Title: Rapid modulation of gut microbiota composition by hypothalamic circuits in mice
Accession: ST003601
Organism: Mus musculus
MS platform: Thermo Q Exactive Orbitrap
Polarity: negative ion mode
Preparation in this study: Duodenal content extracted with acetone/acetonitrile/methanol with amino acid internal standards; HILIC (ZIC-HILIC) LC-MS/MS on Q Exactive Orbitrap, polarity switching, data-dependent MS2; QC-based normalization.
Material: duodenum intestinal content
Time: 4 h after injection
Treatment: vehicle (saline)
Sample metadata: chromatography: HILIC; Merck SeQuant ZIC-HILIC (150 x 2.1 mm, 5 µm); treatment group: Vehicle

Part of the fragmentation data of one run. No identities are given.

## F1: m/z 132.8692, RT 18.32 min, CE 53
[132.870, 100.0]
[115.005, 37.9]
[91.992, 21.3]
[71.014, 28.9]
[68.996, 53.2]

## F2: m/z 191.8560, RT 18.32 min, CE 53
[163.874, 41.6]
[145.873, 11.8]
[145.864, 66.4]
[91.994, 13.7]
[91.988, 11.0]
[63.963, 10.8]
[61.988, 100.0]
[59.888, 9.4]
[59.041, 8.3]

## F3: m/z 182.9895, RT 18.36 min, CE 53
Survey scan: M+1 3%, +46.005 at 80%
[112.987, 25.5]
[68.996, 100.0]

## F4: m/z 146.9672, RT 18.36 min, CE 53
[61.988, 100.0]

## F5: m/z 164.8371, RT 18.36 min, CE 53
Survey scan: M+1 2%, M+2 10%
[164.838, 100.0]
[130.732, 11.7]
[115.527, 11.4]
[114.538, 14.1]
[97.542, 12.7]
[78.960, 29.2]
[62.665, 10.4]
[55.014, 10.1]
[53.779, 10.9]
[52.359, 10.2]

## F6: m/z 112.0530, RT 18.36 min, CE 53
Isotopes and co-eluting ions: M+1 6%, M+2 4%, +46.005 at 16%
[112.053, 100.0]
[91.993, 5.7]
[61.397, 4.7]
[57.473, 4.4]

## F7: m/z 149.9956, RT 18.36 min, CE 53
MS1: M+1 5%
[149.995, 100.0]
[101.993, 75.2]
[91.991, 99.7]
[80.944, 68.7]
[59.914, 63.2]

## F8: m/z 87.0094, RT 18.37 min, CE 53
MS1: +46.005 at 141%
[87.010, 100.0]
[60.453, 25.5]
[58.564, 24.0]

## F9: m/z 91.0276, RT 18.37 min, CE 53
[74.980, 100.0]
[59.251, 92.2]
[55.588, 86.7]
[50.946, 78.9]

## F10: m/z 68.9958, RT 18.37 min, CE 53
[58.215, 100.0]
[56.199, 83.8]
[51.729, 71.9]

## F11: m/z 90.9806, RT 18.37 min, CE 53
[87.915, 90.0]
[84.973, 100.0]
[62.255, 89.6]
[55.245, 76.2]

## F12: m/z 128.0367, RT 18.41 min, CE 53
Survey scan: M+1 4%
[128.037, 100.0]
[91.989, 10.1]
[83.208, 6.2]
[73.294, 5.6]
[64.177, 5.4]
[51.987, 7.1]

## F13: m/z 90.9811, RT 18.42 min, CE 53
[83.780, 100.0]
[71.974, 95.5]
[54.577, 88.2]

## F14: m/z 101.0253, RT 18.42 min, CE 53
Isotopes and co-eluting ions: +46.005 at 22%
[82.321, 86.9]
[77.165, 100.0]
[67.822, 88.8]
[63.765, 79.2]
[61.663, 92.9]
[60.444, 79.9]
[59.384, 93.5]
[51.742, 72.8]

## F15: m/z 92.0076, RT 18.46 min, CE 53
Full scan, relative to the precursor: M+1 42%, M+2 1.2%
[68.689, 100.0]
[50.864, 78.0]

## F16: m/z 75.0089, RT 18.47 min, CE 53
[75.009, 100.0]
[59.484, 9.2]
[52.563, 7.8]

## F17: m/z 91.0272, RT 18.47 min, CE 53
[68.111, 86.7]
[62.764, 100.0]
[58.957, 86.0]
[54.253, 79.1]
[53.451, 76.6]

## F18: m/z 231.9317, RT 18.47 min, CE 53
[189.866, 36.6]
[189.213, 35.8]
[175.898, 34.7]
[171.046, 43.1]
[158.209, 39.8]
[99.927, 83.2]
[63.899, 29.6]
[61.988, 100.0]

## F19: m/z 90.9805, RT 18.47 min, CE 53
[84.808, 87.4]
[77.029, 91.8]
[66.098, 100.0]

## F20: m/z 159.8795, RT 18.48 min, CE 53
[159.880, 38.6]
[141.870, 61.8]
[91.992, 19.1]
[61.988, 100.0]

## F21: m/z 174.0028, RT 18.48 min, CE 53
[163.875, 10.7]
[154.498, 10.9]
[109.314, 13.7]
[103.230, 11.0]
[95.837, 12.5]
[92.173, 11.6]
[91.991, 18.2]
[91.334, 10.9]
[73.361, 12.7]
[61.989, 100.0]
[56.203, 9.2]

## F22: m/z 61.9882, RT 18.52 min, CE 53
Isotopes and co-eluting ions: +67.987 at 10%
[61.988, 100.0]

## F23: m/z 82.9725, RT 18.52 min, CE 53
[64.980, 100.0]
[53.150, 84.2]
[52.451, 91.5]

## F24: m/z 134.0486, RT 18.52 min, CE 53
[134.048, 100.0]
[127.013, 20.1]
[107.038, 59.4]
[60.114, 19.4]
[56.279, 17.3]
[53.367, 19.6]
[50.679, 17.3]

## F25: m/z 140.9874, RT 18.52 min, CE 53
[139.449, 66.8]
[113.823, 56.7]
[103.076, 58.2]
[91.989, 100.0]
[69.401, 53.0]
[65.343, 47.3]
[51.894, 52.4]

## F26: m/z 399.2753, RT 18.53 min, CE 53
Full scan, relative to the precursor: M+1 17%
[320.275, 61.3]
[197.863, 51.9]
[121.842, 47.4]
[91.991, 100.0]
[61.988, 60.9]

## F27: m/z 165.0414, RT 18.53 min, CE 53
[165.043, 38.4]
[96.961, 50.6]
[91.992, 49.1]
[78.959, 100.0]

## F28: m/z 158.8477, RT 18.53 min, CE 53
[158.847, 100.0]
[139.887, 46.0]
[95.190, 47.9]
[82.883, 40.3]
[57.859, 42.8]

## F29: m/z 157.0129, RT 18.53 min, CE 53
[147.636, 29.9]
[143.187, 31.4]
[115.208, 34.4]
[91.990, 37.2]
[89.025, 100.0]
[71.190, 26.2]
[70.130, 28.0]
[60.258, 24.5]

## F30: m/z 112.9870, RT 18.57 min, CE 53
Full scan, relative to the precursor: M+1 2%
[112.987, 4.0]
[68.996, 100.0]

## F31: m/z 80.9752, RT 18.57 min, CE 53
[72.763, 90.9]
[64.876, 88.5]
[63.084, 76.8]
[51.645, 100.0]

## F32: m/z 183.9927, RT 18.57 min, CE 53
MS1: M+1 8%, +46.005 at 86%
[181.871, 8.6]
[113.991, 13.5]
[77.945, 8.3]
[69.999, 65.8]
[68.996, 100.0]
[57.976, 13.9]

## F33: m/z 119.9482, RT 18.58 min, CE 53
[92.347, 5.9]
[91.991, 11.2]
[83.652, 5.2]
[61.988, 100.0]
[52.267, 5.1]

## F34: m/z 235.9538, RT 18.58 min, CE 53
[174.080, 5.6]
[118.857, 5.0]
[97.052, 5.1]
[61.988, 100.0]
[50.064, 5.0]

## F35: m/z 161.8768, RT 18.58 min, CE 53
[161.877, 71.2]
[143.866, 100.0]
[106.940, 47.1]
[60.087, 38.0]

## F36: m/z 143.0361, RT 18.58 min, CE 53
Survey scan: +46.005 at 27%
[104.738, 93.3]
[94.951, 92.9]
[85.567, 98.6]
[75.345, 100.0]
[62.841, 88.0]
[59.445, 96.7]
[55.544, 93.5]

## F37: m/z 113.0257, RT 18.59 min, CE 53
[68.996, 100.0]

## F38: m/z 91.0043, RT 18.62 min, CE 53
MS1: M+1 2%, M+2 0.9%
[82.790, 100.0]
[57.366, 79.8]
[55.330, 71.0]
[55.279, 64.3]
[50.035, 70.5]

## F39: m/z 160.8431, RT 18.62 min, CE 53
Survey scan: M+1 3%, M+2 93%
[160.843, 100.0]
[144.055, 2.7]
[111.975, 2.2]
[97.071, 2.3]
[91.989, 3.5]
[86.037, 2.6]
[73.030, 7.4]
[71.014, 5.7]
[65.884, 2.1]
[59.014, 4.8]
[51.923, 1.9]

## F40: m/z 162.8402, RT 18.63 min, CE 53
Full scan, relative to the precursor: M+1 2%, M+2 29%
[162.840, 100.0]
[160.135, 3.3]
[158.847, 2.7]
[61.988, 9.8]

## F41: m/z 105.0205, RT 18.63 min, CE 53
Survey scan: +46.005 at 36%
[105.021, 9.8]
[98.923, 6.4]
[91.991, 9.4]
[59.014, 100.0]

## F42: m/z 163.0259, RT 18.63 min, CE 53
[91.993, 25.4]
[73.051, 24.2]
[66.049, 25.4]
[61.988, 100.0]

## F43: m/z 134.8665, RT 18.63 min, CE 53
[134.867, 100.0]
[93.981, 10.7]
[92.026, 92.4]
[89.025, 42.7]
[85.922, 8.7]
[66.010, 13.5]
[65.015, 43.5]

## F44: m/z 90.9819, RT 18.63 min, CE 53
[68.881, 100.0]
[68.094, 97.7]
[52.677, 86.0]

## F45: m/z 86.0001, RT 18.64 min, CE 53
[86.001, 100.0]
[80.001, 45.3]
[75.380, 42.1]
[73.132, 50.7]
[52.250, 40.6]

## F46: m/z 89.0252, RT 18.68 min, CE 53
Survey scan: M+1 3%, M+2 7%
[89.025, 100.0]
[87.009, 2.0]
[71.014, 3.6]
[66.245, 1.3]

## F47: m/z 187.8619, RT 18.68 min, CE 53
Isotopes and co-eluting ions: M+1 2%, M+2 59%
[187.862, 6.5]
[159.880, 45.3]
[141.869, 64.5]
[61.988, 100.0]

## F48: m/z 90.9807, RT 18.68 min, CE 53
[74.346, 89.9]
[59.431, 100.0]

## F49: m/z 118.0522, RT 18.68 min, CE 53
[91.991, 87.4]
[74.025, 100.0]
[69.086, 43.0]
[68.521, 54.4]
[62.585, 46.3]
[50.603, 44.1]

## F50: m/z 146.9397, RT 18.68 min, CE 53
[61.988, 100.0]

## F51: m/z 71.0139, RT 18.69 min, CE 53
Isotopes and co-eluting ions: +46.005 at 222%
[71.014, 100.0]
[67.900, 11.7]

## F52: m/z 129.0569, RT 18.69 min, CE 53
[101.079, 14.6]
[91.991, 15.7]
[84.944, 100.0]
[51.056, 12.2]
[50.017, 9.5]

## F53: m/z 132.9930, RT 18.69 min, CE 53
[115.005, 92.0]
[91.988, 18.3]
[71.937, 15.9]
[71.014, 41.9]
[68.996, 100.0]

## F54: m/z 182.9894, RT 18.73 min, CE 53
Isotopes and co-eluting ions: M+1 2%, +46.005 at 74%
[112.987, 25.7]
[68.996, 100.0]

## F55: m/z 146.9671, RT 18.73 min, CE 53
[61.988, 100.0]

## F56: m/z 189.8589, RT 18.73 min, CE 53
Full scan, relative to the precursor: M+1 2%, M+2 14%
[189.859, 5.2]
[161.877, 45.8]
[143.866, 65.2]
[61.988, 100.0]

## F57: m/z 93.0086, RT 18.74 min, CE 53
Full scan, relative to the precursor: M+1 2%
[91.992, 100.0]

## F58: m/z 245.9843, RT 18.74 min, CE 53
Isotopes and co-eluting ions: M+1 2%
[138.020, 2.3]
[91.994, 2.2]
[91.989, 2.7]
[61.988, 100.0]

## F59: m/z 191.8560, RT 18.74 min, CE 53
[177.057, 9.2]
[163.875, 33.1]
[145.864, 62.5]
[61.988, 100.0]

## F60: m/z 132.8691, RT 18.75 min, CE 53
[132.869, 100.0]
[115.005, 35.8]
[91.990, 13.9]
[71.014, 22.9]
[68.996, 52.5]
[59.897, 9.5]
